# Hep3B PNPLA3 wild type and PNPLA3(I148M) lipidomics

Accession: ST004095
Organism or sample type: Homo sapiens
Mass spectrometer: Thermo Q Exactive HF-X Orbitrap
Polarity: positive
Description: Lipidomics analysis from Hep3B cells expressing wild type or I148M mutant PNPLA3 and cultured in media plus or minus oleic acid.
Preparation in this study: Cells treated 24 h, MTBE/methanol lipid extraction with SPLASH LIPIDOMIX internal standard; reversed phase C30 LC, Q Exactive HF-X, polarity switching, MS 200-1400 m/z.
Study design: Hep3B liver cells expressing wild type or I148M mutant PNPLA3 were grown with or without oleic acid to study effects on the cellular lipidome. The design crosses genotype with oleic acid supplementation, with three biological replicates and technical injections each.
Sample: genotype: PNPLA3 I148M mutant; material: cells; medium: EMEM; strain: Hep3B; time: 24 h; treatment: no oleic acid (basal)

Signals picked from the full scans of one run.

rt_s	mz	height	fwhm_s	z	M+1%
1313	369.2164	1.3e6	4	-	-
1313	210.2008	1.3e6	4	3	52
1313	369.3941	1.2e6	4	-	-
1313	210.4237	1.1e6	4	-	-
1313	1291.2114	8.8e5	6	-	-
1313	686.6539	6.5e5	48	-	-
1313	672.5252	5.9e5	192	-	-
1313	621.5809	5.4e5	6	-	-
1313	420.3323	4.9e5	23	-	-
1313	1995.8483	2.3e6	4	1	124
1313	725.6874	2.2e6	52	-	-
1313	369.3005	1.3e6	4	-	-
1313	202.1669	5.0e5	6	-	-
1314	751.6354	6.1e6	5	1	52
1314	1475.3273	4.8e6	4	1	115
1314	729.6572	3.4e6	19	1	54
1314	767.6097	1.6e6	4	1	46
1314	1376.2157	1.6e6	5	1	67
1314	899.8042	9.8e5	4	1	84
1314	681.4832	9.5e5	17	-	-
1314	1424.2980	6.1e5	6	-	-
1315	1008.8948	5.7e6	5	1	80
1315	1037.9282	2.7e6	13	-	-
1315	1906.8056	1.7e6	4	1	57
1315	838.8213	1.4e6	5	-	-
1315	509.4747	7.3e5	39	-	-
1315	1290.2082	6.6e5	5	-	-
1315	231.0931	6.4e5	26	-	-
1316	1281.2173	2.3e6	5	1	103
1316	839.8254	1.4e6	4	-	-
1316	876.8007	1.0e6	139	1	57
1316	739.7031	7.5e5	52	-	-
1317	687.6304	4.1e6	20	1	35
1317	991.8631	2.3e6	4	1	75
1317	577.5184	1.7e6	5	1	31
1317	1385.2822	1.7e6	4	1	85
1317	1904.7611	1.2e6	4	-	-
1317	301.2886	1.2e6	11	1	30
1317	1042.9346	9.1e5	5	1	86
1317	659.5987	7.2e5	11	-	-
1317	969.6594	6.7e5	4	-	-
1317	468.3893	6.4e5	192	-	-
1317	999.9136	5.8e5	6	-	-
1318	1016.9202	3.7e6	5	1	66
1318	981.8225	2.3e6	6	1	81
1318	902.8163	1.3e6	21	-	-
1318	1002.9430	1.0e6	4	1	66
1318	717.6128	9.0e5	23	-	-
1318	1001.9194	8.2e5	5	-	-
1318	670.6507	7.9e5	4	-	-
1318	285.2422	7.7e5	85	-	-
1318	743.6773	7.1e5	194	-	-
1318	1947.8458	6.5e5	4	1	147
1318	1304.2237	6.0e5	5	1	120
1318	659.5133	6.0e5	18	-	-
1318	952.2456	6.0e5	4	-	-
1318	1007.8392	5.5e5	5	-	-
1319	1295.2340	6.5e6	4	1	88
1319	1310.2526	3.8e6	4	1	47
1319	1934.8391	2.3e6	4	1	61
1319	1278.2066	1.2e6	4	1	102
1319	1005.8565	9.3e5	22	-	-
1319	372.3710	8.1e5	4	-	-
1319	1877.7388	7.1e5	4	1	141
1319	1301.1937	7.0e5	4	-	-
1319	397.3825	6.8e5	8	-	-
1320	661.6126	4.2e6	6	1	50
1320	1335.2642	2.2e6	6	1	91
1320	656.6336	1.5e6	4	1	46
1320	1959.8513	1.5e6	5	1	152
1320	551.5033	1.5e6	5	1	41
1320	384.3255	1.1e6	28	1	32
1320	1974.8718	7.5e5	4	-	-
1320	1574.4836	7.3e5	8	1	66
1320	1326.2044	6.9e5	4	1	124
1320	926.5768	6.9e5	6	-	-
1320	943.2937	6.7e5	8	-	-
1320	371.3153	6.1e5	47	-	-
1320	852.7989	5.9e5	45	-	-
1320	790.5887	5.6e5	41	-	-
1320	878.8129	5.0e5	20	-	-
1320	1012.9239	5.7e6	19	1	70
1320	1347.2652	5.6e6	4	1	108
1320	1411.2962	3.7e6	4	1	106
1320	668.6165	1.7e6	186	-	-
1320	633.5810	1.6e6	6	1	53
1320	903.8204	9.6e5	23	-	-
1320	935.9713	9.5e5	4	-	-
1320	1033.9666	8.4e5	4	-	-
1320	512.4155	8.3e5	192	-	-
1320	256.2633	8.1e5	192	-	-
1320	639.5819	7.5e5	194	-	-
1320	1985.8688	6.8e5	3	1	142
1320	743.6403	5.5e5	23	-	-
1320	848.7692	4.9e5	16	-	-
1321	1437.3114	5.0e6	4	1	107
1321	777.6515	4.6e6	4	1	57
1321	955.8081	2.5e6	8	1	67
1321	793.6260	1.4e6	4	1	66
1321	605.5499	1.3e6	5	-	-
